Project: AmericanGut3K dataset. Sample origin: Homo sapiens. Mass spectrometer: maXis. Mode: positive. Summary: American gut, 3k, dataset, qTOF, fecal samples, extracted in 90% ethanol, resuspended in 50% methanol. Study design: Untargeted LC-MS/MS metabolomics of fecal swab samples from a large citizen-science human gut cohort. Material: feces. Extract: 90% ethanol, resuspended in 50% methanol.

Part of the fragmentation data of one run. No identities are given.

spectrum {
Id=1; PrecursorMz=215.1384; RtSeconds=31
m/e	Rel. Int.
90.0569	10
126.0726	9
150.0447	8
155.0423	8
168.0635	8
174.9707	9
174.9957	10
194.0362	8
201.9212	9
215.1364	100
}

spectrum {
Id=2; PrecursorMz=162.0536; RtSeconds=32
m/e	Rel. Int.
113.0332	8
117.0161	6
125.9678	12
134.0573	12
140.0038	7
140.0922	5
144.0422	18
160.0243	5
162.0534	100
}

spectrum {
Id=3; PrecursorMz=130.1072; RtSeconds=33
m/e	Rel. Int.
79.0162	6
84.9605	10
86.0941	4
88.0843	7
102.9696	5
113.0582	6
113.0805	6
118.9469	6
126.9629	5
130.1086	100
}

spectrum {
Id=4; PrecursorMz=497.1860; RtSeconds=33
m/e	Rel. Int.
181.0513	10
219.0462	16
248.9301	10
254.0295	9
292.3446	11
301.1228	11
302.1259	12
427.0604	9
433.3404	9
497.1829	100
}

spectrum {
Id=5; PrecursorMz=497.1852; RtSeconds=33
m/e	Rel. Int.
145.0173	4
257.0587	4
269.0197	4
285.0966	4
301.1250	19
317.7852	4
423.0505	4
434.0902	4
452.8643	4
497.1827	100
}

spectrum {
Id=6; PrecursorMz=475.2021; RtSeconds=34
m/e	Rel. Int.
81.0326	15
113.0572	48
129.0538	18
139.0707	14
143.0693	100
155.0693	18
185.0806	92
189.0069	16
203.0878	67
279.1411	30
}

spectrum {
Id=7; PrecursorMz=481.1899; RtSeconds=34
m/e	Rel. Int.
113.0587	7
160.0018	9
198.0751	8
208.0299	8
257.0829	8
292.0215	7
328.9716	7
396.8781	8
463.1850	10
481.1912	100
}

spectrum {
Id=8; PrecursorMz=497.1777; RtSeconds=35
m/e	Rel. Int.
144.0695	7
195.9417	6
218.0508	7
219.0543	9
255.0131	5
279.0767	5
301.1240	24
340.0827	6
422.3207	5
497.1841	100
}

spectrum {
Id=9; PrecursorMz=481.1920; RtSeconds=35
m/e	Rel. Int.
201.0069	5
244.0187	6
256.9372	7
267.0376	5
330.9507	5
335.1479	5
336.9973	5
362.0573	6
366.4284	6
481.1917	100
}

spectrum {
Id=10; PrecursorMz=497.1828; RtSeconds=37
m/e	Rel. Int.
141.0536	3
219.0452	4
249.0085	3
301.1234	20
302.1248	4
335.0878	3
379.1240	3
453.0251	3
453.7899	3
497.1840	100
}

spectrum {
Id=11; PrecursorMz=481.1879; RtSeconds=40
m/e	Rel. Int.
140.0694	5
261.1101	5
332.9861	3
382.2691	5
383.3206	5
433.1815	5
436.1418	4
447.0097	6
479.2069	3
481.1885	100
}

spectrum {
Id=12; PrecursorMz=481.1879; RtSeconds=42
m/e	Rel. Int.
202.1068	3
227.0913	3
249.9962	3
319.1357	4
323.3264	3
354.8557	3
401.0726	3
464.1803	4
479.1978	3
481.1884	100
}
